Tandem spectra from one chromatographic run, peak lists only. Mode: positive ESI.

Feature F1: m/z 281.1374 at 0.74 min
77.9481 / 12% | 111.0826 / 12%
127.0246 / 10% | 137.0417 / 11%
143.0417 / 11% | 149.0265 / 16%
150.0897 / 11% | 152.0574 / 100%
157.0822 / 11% | 167.0887 / 11%
193.1384 / 11% | 249.0540 / 12%
279.1522 / 12% | 281.1336 / 11%

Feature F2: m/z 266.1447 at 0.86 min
72.9266 / 63% | 128.9910 / 60%
134.0808 / 70% | 139.1566 / 63%
150.0655 / 67% | 159.1357 / 67%
167.0683 / 65% | 198.1530 / 67%
208.9694 / 75% | 217.0367 / 99%
226.9970 / 70% | 249.1151 / 88%
249.1472 / 100% | 266.1430 / 61%

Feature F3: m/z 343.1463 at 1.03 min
54.0401 / 12% | 67.9523 / 12%
105.0336 / 25% | 109.0237 / 14%
111.9687 / 12% | 139.0742 / 14%
157.0859 / 14% | 163.0746 / 40%
183.0965 / 100% | 185.1209 / 14%
215.0434 / 14% | 225.1088 / 14%
251.1363 / 12% | 341.1422 / 16%

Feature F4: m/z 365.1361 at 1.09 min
139.1236 / 15% | 157.0828 / 25%
171.0469 / 15% | 182.0828 / 16%
183.0994 / 21% | 205.1250 / 16%
208.9577 / 14% | 209.0759 / 22%
240.9435 / 16% | 243.1041 / 16%
249.1450 / 21% | 287.0813 / 16%
307.1390 / 15% | 365.1338 / 100%

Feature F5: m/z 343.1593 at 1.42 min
105.0339 / 58% | 153.0594 / 16%
157.0867 / 12% | 163.0771 / 18%
163.1085 / 13% | 165.0917 / 13%
178.9964 / 13% | 181.9723 / 11%
183.0991 / 100% | 184.0900 / 13%
211.0761 / 12% | 225.0809 / 12%
229.0750 / 13% | 307.9906 / 17%

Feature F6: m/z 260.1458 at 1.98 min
108.9963 / 10% | 109.0176 / 10%
116.9594 / 16% | 126.0539 / 9%
135.0588 / 14% | 141.0795 / 10%
143.1003 / 11% | 159.0829 / 9%
162.0810 / 32% | 171.0847 / 100%
180.0923 / 35% | 190.0613 / 9%
201.0662 / 10% | 245.0257 / 10%

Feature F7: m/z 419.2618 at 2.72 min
115.0545 / 8% | 123.0414 / 8%
137.0564 / 10% | 137.0976 / 7%
140.0328 / 7% | 151.0394 / 17%
165.0567 / 10% | 173.0593 / 8%
189.0868 / 8% | 190.0640 / 8%
197.0488 / 7% | 205.0855 / 15%
229.0927 / 7% | 419.2630 / 100%

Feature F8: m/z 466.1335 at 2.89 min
97.0276 / 19% | 106.0265 / 25%
124.0397 / 22% | 140.0491 / 18%
181.0486 / 100% | 183.0544 / 19%
225.1082 / 20% | 235.0937 / 19%
241.1488 / 24% | 251.1260 / 93%
267.1249 / 23% | 267.1556 / 21%
281.0976 / 19% | 283.1519 / 34%

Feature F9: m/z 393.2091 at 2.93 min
73.9012 / 9% | 77.0171 / 10%
95.0484 / 9% | 111.0849 / 10%
113.9810 / 9% | 135.0869 / 9%
152.0476 / 11% | 152.8037 / 12%
155.0709 / 10% | 161.0970 / 13%
165.0850 / 15% | 167.0699 / 25%
209.1094 / 12% | 393.2069 / 100%

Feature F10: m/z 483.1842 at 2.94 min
137.0606 / 22% | 151.0423 / 25%
169.9023 / 18% | 181.0479 / 47%
182.0572 / 20% | 239.1217 / 25%
253.1361 / 18% | 265.1387 / 34%
267.1586 / 19% | 279.1149 / 25%
281.1357 / 19% | 283.1523 / 56%
481.2551 / 20% | 483.1832 / 100%

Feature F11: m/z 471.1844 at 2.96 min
123.0803 / 22% | 173.0634 / 16%
181.0466 / 17% | 185.0463 / 30%
203.0563 / 18% | 234.0854 / 25%
255.0918 / 18% | 265.1420 / 21%
281.1315 / 18% | 283.1524 / 47%
283.1930 / 18% | 284.1604 / 24%
310.1333 / 17% | 471.1806 / 100%

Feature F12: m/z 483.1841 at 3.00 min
107.0831 / 6% | 207.0654 / 5%
265.1401 / 8% | 267.1564 / 9%
281.1400 / 8% | 283.1490 / 21%
295.0998 / 5% | 295.1242 / 5%
296.1577 / 5% | 297.1441 / 6%
351.1376 / 7% | 352.1485 / 6%
481.2598 / 7% | 483.1845 / 100%

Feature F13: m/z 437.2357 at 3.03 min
64.9891 / 10% | 107.0480 / 10%
120.0787 / 10% | 123.0472 / 12%
164.8678 / 11% | 166.0956 / 11%
251.1235 / 44% | 252.1316 / 12%
253.1054 / 15% | 253.1361 / 14%
265.1447 / 15% | 293.1030 / 11%
331.1083 / 11% | 437.2343 / 100%

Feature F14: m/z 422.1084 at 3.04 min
106.0290 / 35% | 121.0634 / 10%
122.0389 / 9% | 124.0403 / 65%
125.0438 / 10% | 137.0226 / 100%
137.0597 / 13% | 138.0257 / 13%
152.0417 / 10% | 167.0706 / 30%
249.1091 / 10% | 251.1265 / 12%
268.0826 / 45% | 405.1836 / 11%

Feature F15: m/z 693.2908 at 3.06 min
181.0486 / 15% | 199.0756 / 9%
211.0750 / 100% | 212.0784 / 21%
225.0922 / 21% | 229.0983 / 9%
251.1069 / 21% | 253.0863 / 21%
257.0962 / 13% | 275.1100 / 24%
293.1193 / 20% | 311.1307 / 23%
312.1296 / 10% | 351.1433 / 15%

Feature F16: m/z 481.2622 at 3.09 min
107.0525 / 14% | 137.0607 / 11%
149.0612 / 9% | 151.0410 / 9%
181.0484 / 13% | 237.1027 / 9%
267.1197 / 10% | 267.1529 / 12%
268.1569 / 9% | 282.0977 / 10%
283.1519 / 14% | 297.1074 / 8%
298.1573 / 9% | 481.2624 / 100%

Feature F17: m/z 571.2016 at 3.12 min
140.0470 / 7% | 142.0281 / 5%
153.0565 / 8% | 155.0724 / 9%
167.0697 / 9% | 181.0493 / 100%
182.0542 / 12% | 199.0624 / 5%
267.1606 / 12% | 283.1513 / 8%
309.1612 / 8% | 325.1015 / 5%
325.1601 / 7% | 569.3242 / 10%

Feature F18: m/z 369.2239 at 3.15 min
105.0712 / 26% | 107.0856 / 22%
117.0713 / 21% | 148.0527 / 20%
149.0914 / 20% | 151.1112 / 25%
157.0704 / 27% | 185.1145 / 29%
189.0921 / 23% | 309.1587 / 22%
351.2083 / 22% | 367.1649 / 31%
367.2054 / 48% | 369.2251 / 100%

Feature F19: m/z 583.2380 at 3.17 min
167.0721 / 29% | 168.0729 / 26%
181.0474 / 33% | 187.0747 / 17%
237.1163 / 14% | 249.1113 / 100%
250.1136 / 18% | 265.1402 / 23%
267.1545 / 18% | 281.1359 / 13%
311.1439 / 14% | 323.1497 / 23%
324.1483 / 17% | 325.2047 / 14%

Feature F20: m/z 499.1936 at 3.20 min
125.0582 / 47% | 151.0409 / 72%
179.0424 / 23% | 179.0681 / 25%
181.0503 / 83% | 182.0518 / 23%
187.0715 / 25% | 249.1066 / 22%
265.1435 / 22% | 267.1579 / 36%
323.1424 / 22% | 497.2216 / 36%
497.2627 / 26% | 499.1956 / 100%

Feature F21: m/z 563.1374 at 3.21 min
95.0510 / 24% | 249.1446 / 29%
265.1408 / 39% | 267.1566 / 100%
281.1361 / 34% | 291.1149 / 25%
307.1550 / 81% | 309.1609 / 26%
321.1279 / 31% | 321.1569 / 30%
322.1343 / 28% | 323.1471 / 87%
365.0816 / 26% | 563.1339 / 67%

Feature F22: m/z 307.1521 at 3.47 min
63.9387 / 10% | 91.0545 / 20%
115.0641 / 11% | 116.0452 / 11%
123.0472 / 17% | 128.0655 / 11%
131.0536 / 19% | 143.0863 / 17%
163.1059 / 10% | 175.1268 / 11%
213.1190 / 12% | 289.1390 / 12%
305.1453 / 12% | 307.1509 / 100%

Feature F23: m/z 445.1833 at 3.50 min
71.0926 / 21% | 105.0763 / 28%
177.0880 / 21% | 181.0590 / 22%
183.0820 / 21% | 229.0543 / 21%
233.0786 / 30% | 234.0771 / 27%
235.1309 / 47% | 263.1281 / 27%
265.1423 / 100% | 266.1465 / 32%
283.1554 / 25% | 445.1785 / 55%

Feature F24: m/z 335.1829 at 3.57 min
84.0532 / 20% | 115.0558 / 15%
147.0505 / 16% | 159.0327 / 16%
160.1140 / 17% | 175.1200 / 17%
176.0712 / 16% | 192.0925 / 17%
205.1307 / 16% | 226.0870 / 16%
240.1140 / 16% | 317.1715 / 18%
333.1584 / 31% | 335.1837 / 100%

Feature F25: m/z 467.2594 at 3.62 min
119.0849 / 17% | 151.0807 / 14%
173.0972 / 12% | 191.1087 / 12%
231.1012 / 17% | 259.0926 / 13%
264.1277 / 13% | 281.1363 / 19%
305.1283 / 18% | 349.2344 / 12%
431.2105 / 14% | 449.2520 / 16%
465.2442 / 33% | 467.2597 / 100%

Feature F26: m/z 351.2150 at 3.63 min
91.0540 / 7% | 105.0704 / 17%
110.0061 / 7% | 111.0471 / 7%
153.0667 / 9% | 161.0957 / 11%
185.1266 / 15% | 197.0518 / 10%
305.1806 / 8% | 333.1978 / 8%
335.1913 / 8% | 349.1542 / 14%
349.1945 / 20% | 351.2141 / 100%

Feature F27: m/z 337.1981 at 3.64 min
104.8499 / 15% | 105.0744 / 15%
107.0837 / 21% | 147.0723 / 15%
179.0069 / 15% | 182.0392 / 14%
201.0353 / 15% | 203.1371 / 20%
209.0672 / 15% | 231.0715 / 15%
246.0759 / 15% | 319.1467 / 22%
335.1731 / 30% | 337.1969 / 100%

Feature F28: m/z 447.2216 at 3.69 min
105.0312 / 20% | 163.0743 / 20%
205.1263 / 29% | 223.0700 / 19%
233.0787 / 70% | 234.0810 / 20%
250.1114 / 22% | 263.1264 / 32%
265.1392 / 60% | 267.1583 / 100%
267.2042 / 20% | 269.0400 / 22%
445.2162 / 23% | 447.2216 / 85%

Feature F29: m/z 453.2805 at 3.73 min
161.0558 / 7% | 191.0687 / 5%
265.1423 / 9% | 267.1521 / 5%
267.1807 / 6% | 269.1392 / 6%
289.1505 / 9% | 433.2148 / 6%
433.2556 / 6% | 434.2473 / 6%
435.2287 / 6% | 435.2739 / 10%
451.2628 / 34% | 453.2802 / 100%

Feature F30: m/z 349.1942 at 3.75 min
95.0813 / 19% | 147.0842 / 26%
158.0712 / 18% | 173.0631 / 25%
181.0851 / 19% | 195.9895 / 18%
206.1989 / 17% | 235.0954 / 44%
236.0998 / 30% | 279.0027 / 18%
293.1675 / 20% | 333.2091 / 23%
347.1835 / 42% | 349.1924 / 100%

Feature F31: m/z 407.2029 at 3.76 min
105.0691 / 21% | 109.0650 / 20%
131.0829 / 16% | 171.1150 / 16%
177.0528 / 16% | 205.1227 / 19%
233.1038 / 22% | 251.1222 / 27%
257.0420 / 26% | 309.1692 / 17%
389.1960 / 22% | 405.1884 / 30%
405.2268 / 20% | 407.2038 / 100%

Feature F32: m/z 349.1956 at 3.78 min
123.0077 / 18% | 143.0515 / 18%
165.1361 / 19% | 173.1392 / 17%
175.1122 / 18% | 177.0913 / 24%
181.0563 / 18% | 184.0164 / 19%
233.0959 / 28% | 289.1406 / 18%
305.1747 / 22% | 333.2083 / 22%
347.1822 / 49% | 349.1980 / 100%

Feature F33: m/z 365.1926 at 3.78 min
105.0687 / 15% | 123.0810 / 15%
128.0645 / 17% | 167.0744 / 13%
185.1157 / 14% | 249.1088 / 13%
279.1531 / 14% | 335.1678 / 13%
347.1805 / 15% | 349.1678 / 14%
349.2012 / 30% | 363.1771 / 27%
363.2137 / 28% | 365.1941 / 100%

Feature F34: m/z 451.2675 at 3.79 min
111.0745 / 8% | 125.0971 / 9%
184.0711 / 9% | 249.1486 / 12%
261.1485 / 8% | 267.1536 / 14%
345.2113 / 8% | 391.2054 / 8%
393.2184 / 10% | 433.2511 / 14%
434.2529 / 17% | 435.2688 / 28%
449.2399 / 21% | 451.2618 / 100%

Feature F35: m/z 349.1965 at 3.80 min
129.0702 / 24% | 131.0876 / 21%
147.1216 / 15% | 161.1009 / 15%
165.0917 / 21% | 171.0760 / 22%
209.1221 / 16% | 216.1094 / 21%
233.1317 / 26% | 287.2673 / 16%
291.6992 / 17% | 333.1677 / 20%
347.1708 / 28% | 349.2001 / 100%

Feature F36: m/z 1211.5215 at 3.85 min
107.0502 / 2% | 121.0637 / 2%
295.1030 / 1% | 317.1172 / 1%
335.0941 / 2% | 369.1367 / 1%
614.2480 / 1% | 615.2423 / 11%
616.2433 / 5% | 617.2567 / 100%
618.2612 / 36% | 619.2628 / 10%
620.2528 / 2% | 621.2664 / 2%

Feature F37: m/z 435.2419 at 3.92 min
119.0846 / 14% | 121.0994 / 13%
123.0824 / 31% | 171.1089 / 15%
181.0475 / 21% | 189.1314 / 16%
203.0706 / 16% | 319.1379 / 14%
335.1758 / 15% | 417.2200 / 17%
417.2539 / 21% | 419.2453 / 18%
433.2231 / 19% | 435.2376 / 100%

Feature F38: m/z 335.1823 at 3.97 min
105.0676 / 15% | 111.0409 / 7%
138.0680 / 7% | 142.0780 / 13%
159.1106 / 8% | 167.0705 / 9%
181.9695 / 8% | 184.0920 / 7%
205.1173 / 8% | 214.0882 / 7%
215.1398 / 8% | 313.0043 / 9%
333.1899 / 13% | 335.1829 / 100%

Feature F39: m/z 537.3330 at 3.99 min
91.0533 / 9% | 153.0898 / 9%
189.0915 / 10% | 205.1186 / 10%
309.1341 / 9% | 377.1930 / 12%
419.2048 / 9% | 479.2675 / 10%
517.3018 / 10% | 518.2880 / 10%
519.3167 / 9% | 535.3022 / 35%
535.3093 / 42% | 537.3391 / 100%

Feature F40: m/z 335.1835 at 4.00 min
95.0523 / 7% | 105.0711 / 11%
109.0281 / 7% | 137.0233 / 7%
141.0914 / 9% | 147.1158 / 7%
151.0729 / 7% | 159.1234 / 7%
177.0543 / 9% | 208.0393 / 8%
232.1185 / 9% | 280.9195 / 7%
333.1699 / 10% | 335.1831 / 100%

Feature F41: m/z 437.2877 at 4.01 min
125.0949 / 14% | 171.1225 / 16%
185.0239 / 12% | 209.0903 / 13%
237.0981 / 13% | 265.1382 / 15%
375.2122 / 13% | 377.2299 / 14%
378.2371 / 13% | 379.2072 / 12%
417.2626 / 14% | 419.2730 / 18%
435.2328 / 79% | 437.2835 / 100%

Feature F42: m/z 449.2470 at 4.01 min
105.0670 / 15% | 133.0987 / 20%
139.0759 / 15% | 167.0735 / 16%
171.0985 / 23% | 177.0928 / 14%
191.1050 / 18% | 251.1237 / 19%
265.1390 / 15% | 335.1818 / 35%
363.2189 / 20% | 433.2564 / 18%
447.2334 / 25% | 449.2479 / 100%

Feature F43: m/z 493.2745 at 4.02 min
109.0593 / 19% | 125.0947 / 14%
173.1332 / 17% | 179.0852 / 18%
195.1015 / 15% | 237.0981 / 20%
249.1470 / 19% | 265.1415 / 33%
267.1167 / 14% | 267.1566 / 24%
322.1735 / 14% | 473.2367 / 14%
491.2645 / 37% | 493.2790 / 100%

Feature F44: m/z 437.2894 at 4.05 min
123.0791 / 31% | 133.0982 / 20%
147.0792 / 15% | 149.0982 / 20%
221.0478 / 13% | 235.0947 / 12%
265.1408 / 23% | 266.1418 / 14%
351.2107 / 14% | 363.1937 / 15%
377.2242 / 16% | 419.2640 / 19%
435.2371 / 100% | 437.2877 / 85%

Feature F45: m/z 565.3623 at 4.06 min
109.0654 / 29% | 167.0645 / 21%
265.1371 / 24% | 321.1676 / 29%
323.1444 / 19% | 324.1134 / 21%
335.1809 / 24% | 349.1623 / 19%
509.2640 / 19% | 547.2793 / 21%
549.3073 / 20% | 563.3122 / 47%
563.3569 / 25% | 565.3679 / 100%

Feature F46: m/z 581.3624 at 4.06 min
167.0701 / 14% | 181.0506 / 17%
190.1300 / 10% | 213.1350 / 12%
223.1297 / 10% | 249.1399 / 13%
309.1718 / 15% | 323.1453 / 11%
465.2800 / 12% | 561.3424 / 15%
563.3405 / 12% | 578.3426 / 13%
579.3506 / 100% | 581.3622 / 88%

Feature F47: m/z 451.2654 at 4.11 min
107.0902 / 6% | 151.0738 / 6%
159.1131 / 6% | 175.1502 / 6%
187.0701 / 6% | 245.1366 / 6%
333.1732 / 6% | 334.1653 / 8%
335.1781 / 20% | 336.1893 / 8%
393.2198 / 7% | 433.2574 / 11%
449.2491 / 39% | 451.2658 / 100%

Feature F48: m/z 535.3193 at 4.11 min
107.0837 / 17% | 109.0731 / 16%
217.1217 / 16% | 251.1221 / 20%
293.1321 / 17% | 293.1750 / 14%
307.1506 / 16% | 379.2078 / 16%
419.2380 / 29% | 433.2266 / 16%
475.2641 / 17% | 519.3257 / 20%
533.2993 / 43% | 535.3196 / 100%

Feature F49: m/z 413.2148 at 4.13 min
105.0706 / 33% | 121.0664 / 23%
123.0800 / 25% | 133.1014 / 28%
145.1017 / 27% | 147.0455 / 33%
149.0971 / 32% | 151.0358 / 34%
157.1083 / 22% | 163.1079 / 23%
165.0927 / 23% | 171.1074 / 22%
411.1831 / 27% | 413.2130 / 100%

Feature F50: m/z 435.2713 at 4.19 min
133.0629 / 5% | 134.0677 / 5%
147.0435 / 4% | 151.1111 / 5%
157.0996 / 4% | 181.0466 / 5%
251.1283 / 7% | 319.1508 / 6%
335.1828 / 9% | 377.2284 / 7%
417.2567 / 6% | 419.2723 / 7%
433.2598 / 9% | 435.2705 / 100%

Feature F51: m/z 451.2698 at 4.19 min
161.0944 / 8% | 251.1246 / 15%
291.1530 / 8% | 335.1818 / 53%
336.1855 / 15% | 349.1953 / 10%
377.1875 / 11% | 391.2222 / 7%
393.2240 / 17% | 433.2560 / 31%
434.2587 / 18% | 448.2374 / 7%
449.2496 / 37% | 451.2645 / 100%

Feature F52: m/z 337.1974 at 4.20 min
121.0660 / 10% | 122.0962 / 9%
136.0730 / 10% | 151.0729 / 10%
157.1090 / 10% | 175.0229 / 16%
187.1071 / 14% | 189.0240 / 11%
189.0787 / 10% | 235.1366 / 11%
247.1026 / 11% | 319.1897 / 12%
335.1894 / 13% | 337.1984 / 100%

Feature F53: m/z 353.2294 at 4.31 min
107.0801 / 22% | 115.0540 / 16%
121.0612 / 17% | 129.0645 / 22%
131.0886 / 26% | 142.0789 / 20%
151.0023 / 16% | 157.0979 / 24%
175.0833 / 17% | 204.1343 / 17%
209.1678 / 17% | 259.1472 / 18%
321.1725 / 17% | 351.2126 / 100%

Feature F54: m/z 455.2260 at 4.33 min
119.0655 / 17% | 145.1008 / 16%
147.1157 / 15% | 152.1249 / 16%
161.0995 / 20% | 205.1221 / 19%
211.0933 / 27% | 267.1200 / 19%
434.2537 / 16% | 435.2684 / 16%
452.2756 / 40% | 453.2123 / 24%
453.2691 / 20% | 455.2200 / 100%

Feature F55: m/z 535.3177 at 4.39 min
125.0952 / 10% | 137.0563 / 13%
163.0770 / 12% | 165.0909 / 10%
267.1543 / 12% | 309.1668 / 9%
419.2402 / 16% | 463.2577 / 10%
477.2430 / 9% | 517.2675 / 11%
517.3185 / 12% | 519.3279 / 15%
533.3073 / 33% | 535.3234 / 100%

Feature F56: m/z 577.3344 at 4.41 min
185.0968 / 19% | 191.1053 / 19%
279.1689 / 15% | 306.1735 / 17%
309.1718 / 20% | 335.1840 / 19%
336.1877 / 16% | 363.2147 / 34%
463.2750 / 26% | 521.3162 / 18%
549.3268 / 16% | 559.3182 / 25%
575.3150 / 76% | 577.3373 / 100%

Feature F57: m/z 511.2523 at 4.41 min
105.0801 / 26% | 107.0816 / 30%
135.0779 / 41% | 157.1040 / 28%
161.0944 / 29% | 163.1473 / 26%
165.0910 / 28% | 205.1245 / 28%
245.1370 / 35% | 261.1112 / 27%
267.1201 / 29% | 267.1609 / 60%
509.3008 / 52% | 511.2483 / 100%

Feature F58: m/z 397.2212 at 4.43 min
105.0713 / 15% | 107.0836 / 23%
121.1022 / 16% | 123.0451 / 17%
147.0435 / 18% | 161.0963 / 17%
165.0503 / 15% | 173.0868 / 14%
175.0391 / 100% | 189.0539 / 26%
215.0726 / 14% | 245.1179 / 16%
327.0807 / 19% | 395.2798 / 14%

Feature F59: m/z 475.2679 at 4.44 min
105.0690 / 14% | 109.0627 / 10%
119.0827 / 15% | 121.1028 / 11%
151.0722 / 10% | 159.1187 / 11%
233.1118 / 10% | 261.1106 / 14%
263.1086 / 13% | 329.1610 / 11%
417.2289 / 13% | 457.2632 / 19%
473.2527 / 18% | 475.2639 / 100%

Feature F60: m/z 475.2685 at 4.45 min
111.0429 / 14% | 121.1028 / 13%
131.0849 / 15% | 147.0819 / 14%
149.1316 / 12% | 175.0675 / 16%
175.1098 / 14% | 251.1227 / 12%
263.0625 / 13% | 267.1528 / 12%
335.1812 / 25% | 457.2545 / 30%
473.2457 / 30% | 475.2646 / 100%

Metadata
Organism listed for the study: Homo sapiens
MS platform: maXis
Preparation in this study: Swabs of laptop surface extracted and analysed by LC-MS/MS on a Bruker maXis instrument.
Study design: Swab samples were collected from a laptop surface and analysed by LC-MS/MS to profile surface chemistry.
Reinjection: yes
Setting: laptop surface
Material: laptop surface swab
Data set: laptop v3
Keywords: Laptop
Accession: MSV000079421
